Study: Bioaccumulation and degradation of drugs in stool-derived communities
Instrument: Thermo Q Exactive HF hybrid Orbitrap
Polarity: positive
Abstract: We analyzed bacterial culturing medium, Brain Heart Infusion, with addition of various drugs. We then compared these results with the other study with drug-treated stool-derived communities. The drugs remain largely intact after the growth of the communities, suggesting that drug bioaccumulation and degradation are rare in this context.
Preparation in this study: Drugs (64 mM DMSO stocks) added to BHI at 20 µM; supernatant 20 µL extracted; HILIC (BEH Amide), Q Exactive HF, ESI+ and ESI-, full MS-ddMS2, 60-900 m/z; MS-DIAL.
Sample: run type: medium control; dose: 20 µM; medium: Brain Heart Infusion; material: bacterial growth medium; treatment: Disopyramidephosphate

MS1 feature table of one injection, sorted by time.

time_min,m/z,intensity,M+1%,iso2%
2.48,226.082,5.6e5,-,-
2.48,176.092,5.0e5,-,-
2.48,74.931,4.6e5,-,-
2.48,385.208,4.4e5,-,-
2.48,554.317,4.1e5,-,-
2.48,126.055,3.7e5,-,-
2.48,520.277,3.6e5,-,-
2.48,226.119,3.5e5,-,-
2.48,484.241,3.4e5,-,-
2.48,238.107,3.4e5,-,-
2.49,686.399,3.1e6,42,-
2.49,245.161,2.1e6,-,-
2.49,681.322,1.7e6,26,-
2.49,328.139,1.2e6,-,-
2.49,354.200,1.0e6,-,-
2.49,141.066,1.0e6,-,-
2.49,122.064,9.9e5,-,-
2.49,310.174,9.6e5,-,-
2.49,224.176,8.7e5,-,-
2.49,183.113,8.7e5,-,-
2.49,156.077,7.0e5,-,-
2.49,105.037,4.9e5,-,-
2.49,136.062,4.0e5,-,-
2.49,316.150,3.9e5,-,-
2.49,79.022,4.8e6,-,-
2.49,225.121,3.6e6,-,-
2.49,551.300,1.9e6,51,-
2.49,243.134,1.8e6,9,-
2.49,708.381,1.3e6,40,-
2.49,89.071,9.8e5,-,-
2.49,562.291,9.6e5,45,-
2.49,181.058,9.2e5,-,-
2.49,194.022,4.6e5,-,-
2.49,588.303,4.0e5,-,-
2.50,247.103,1.6e6,14,-
2.50,525.267,1.3e6,30,-
2.50,573.282,1.2e6,55,-
2.50,222.121,1.1e6,-,-
2.50,245.090,9.0e5,-,-
2.50,134.113,6.9e5,-,-
2.50,165.013,5.8e5,-,-
2.51,124.087,1.4e6,-,-
2.51,730.362,1.1e6,-,-
2.51,315.090,9.9e5,-,-
2.51,641.269,8.5e5,73,-
2.51,259.103,7.6e5,-,-
2.51,350.121,6.3e5,-,-
2.51,383.078,6.1e5,-,-
2.51,675.262,6.0e5,51,-
2.51,798.350,4.2e5,-,-
2.51,709.256,3.4e5,-,-
2.51,245.051,2.9e6,-,-
2.51,313.038,1.6e6,-,-
2.51,381.026,1.4e6,-,-
2.51,634.876,1.4e6,-,-
2.51,607.275,1.1e6,81,-
2.51,201.087,6.6e5,-,-
2.51,267.072,6.2e5,-,-
2.51,838.839,6.0e5,-,-
2.51,569.231,5.0e5,-,-
2.51,335.059,4.0e5,-,-
2.52,434.000,4.1e6,12,-
2.52,362.020,3.3e6,9,-
2.52,501.988,3.0e6,14,-
2.52,185.115,2.7e6,-,-
2.52,86.060,2.3e6,-,-
2.52,294.032,1.9e6,12,-
2.52,569.975,1.8e6,-,-
2.52,236.072,1.4e6,-,-
2.52,165.055,1.2e6,-,-
2.52,547.249,1.1e6,26,-
2.52,136.076,1.1e6,-,-
2.52,702.864,1.1e6,-,-
2.52,637.962,1.1e6,-,-
2.52,176.066,1.1e6,-,-
2.52,437.086,9.0e5,-,-
2.52,430.008,8.5e5,-,-
2.52,705.950,7.9e5,-,-
2.52,369.099,7.1e5,-,-
2.52,573.061,6.9e5,-,-
2.52,505.073,6.4e5,-,-
2.52,327.091,5.2e5,-,-
2.52,703.304,4.8e5,-,-
2.52,236.112,4.7e5,-,-
2.52,218.152,4.7e5,-,-
2.52,497.995,4.6e5,-,-
2.52,101.003,4.3e5,-,-
2.52,203.077,4.0e5,-,-
2.52,841.924,3.8e5,-,-
2.52,773.937,3.7e5,-,-
2.52,523.212,3.7e5,-,-
2.52,163.047,3.6e5,-,-
2.53,498.901,4.1e6,8,-
2.53,126.137,2.9e6,-,-
2.53,566.889,2.5e6,12,-
2.53,770.851,8.8e5,-,-
2.53,170.100,8.5e5,-,-
2.53,105.043,7.3e5,-,-
2.53,132.003,6.4e5,-,-
2.53,577.226,4.5e5,-,-
2.53,206.040,6.0e5,-,-
2.53,555.245,4.9e5,-,-
2.53,394.158,4.9e5,-,-
2.54,146.118,4.6e6,7,-
2.54,301.075,3.2e6,-,-
2.54,499.177,2.0e6,-,-
2.54,369.062,1.6e6,-,-
2.54,277.113,1.4e6,-,-
2.54,521.160,1.2e6,-,-
2.54,376.187,1.1e6,-,-
2.54,399.235,8.6e5,-,-
2.54,345.101,7.6e5,-,-
2.54,80.131,7.0e5,-,-
2.54,581.938,6.0e5,-,-
2.54,437.050,5.8e5,-,-
2.54,424.217,4.4e5,-,-
2.54,434.245,4.4e5,-,-
2.54,338.119,4.4e5,-,-
2.54,331.085,4.0e5,-,-
2.54,449.050,4.0e5,-,-
2.54,648.261,3.9e5,-,-
2.54,265.059,3.9e5,-,-
2.54,413.088,3.5e5,-,-
2.54,446.198,3.5e5,-,-
2.55,148.035,3.3e6,-,-
2.55,377.976,2.9e6,-,-
2.55,228.022,2.7e6,-,-
2.55,296.009,2.2e6,-,-
2.55,497.204,1.8e6,23,-
2.55,445.963,1.7e6,-,-
2.55,180.074,1.5e6,-,-
2.55,279.134,1.4e6,-,-
2.55,216.022,1.4e6,-,-
2.55,491.250,1.0e6,34,-
2.55,513.951,9.1e5,-,-
2.55,316.187,9.0e5,-,-
2.55,313.075,8.6e5,-,-
2.55,296.158,7.0e5,-,-
2.55,519.186,6.7e5,-,-
2.55,363.997,6.4e5,-,-
2.55,330.140,6.3e5,-,-
2.55,263.098,6.3e5,-,-
2.55,589.146,6.2e5,-,-
2.55,284.009,5.9e5,-,-
2.55,381.062,4.9e5,-,-
2.55,340.185,4.9e5,-,-
2.55,513.232,4.8e5,-,-
2.55,351.997,4.7e5,-,-
2.55,541.168,3.7e5,-,-
2.55,255.132,1.4e6,-,-
2.55,274.176,9.1e5,-,-
2.55,209.092,7.8e5,-,-
2.55,372.177,7.1e5,-,-
2.55,243.077,6.8e5,-,-
2.55,461.013,6.2e5,-,-
2.55,275.061,5.8e5,-,-
2.55,402.124,4.7e5,-,-
2.55,528.303,4.6e5,-,-
2.55,215.040,4.3e5,-,-
2.56,79.022,4.6e6,-,-
2.56,69.034,3.3e6,-,-
2.56,247.080,2.7e6,13,-
2.56,475.222,2.7e6,23,-
2.56,227.103,2.5e6,-,-
2.56,311.059,2.2e6,-,-
2.56,221.095,2.1e6,-,-
2.56,530.233,2.1e6,29,-
2.56,167.082,1.6e6,-,-
2.56,225.035,1.6e6,-,-
2.56,360.213,1.5e6,-,-
2.56,626.279,1.4e6,33,-
2.56,393.026,1.0e6,-,-
2.56,272.160,1.0e6,-,-
2.56,249.085,9.5e5,-,-
2.56,593.254,9.1e5,31,-
2.56,318.202,9.0e5,-,-
2.56,126.022,8.7e5,-,-
2.56,186.087,8.5e5,-,-
2.56,523.201,8.2e5,-,-
2.56,382.195,7.9e5,-,-
2.56,380.143,7.5e5,-,-
2.56,402.235,7.3e5,-,-
2.56,552.216,7.3e5,-,-
2.56,379.046,7.1e5,-,-
2.56,68.050,7.0e5,-,-
2.56,271.040,6.3e5,-,-
2.56,398.127,6.1e5,-,-
2.56,384.113,6.1e5,-,-
2.56,348.159,5.5e5,-,-
2.56,356.180,5.5e5,-,-
2.56,318.148,5.3e5,-,-
2.56,344.145,5.3e5,-,-
2.56,80.050,4.8e5,-,-
2.56,536.269,4.6e5,-,-
2.56,338.169,4.5e5,-,-
2.56,163.110,4.3e5,-,-
2.56,374.229,4.3e5,-,-
2.56,304.124,4.2e5,-,-
2.56,500.180,4.2e5,-,-
2.56,373.159,4.1e5,-,-
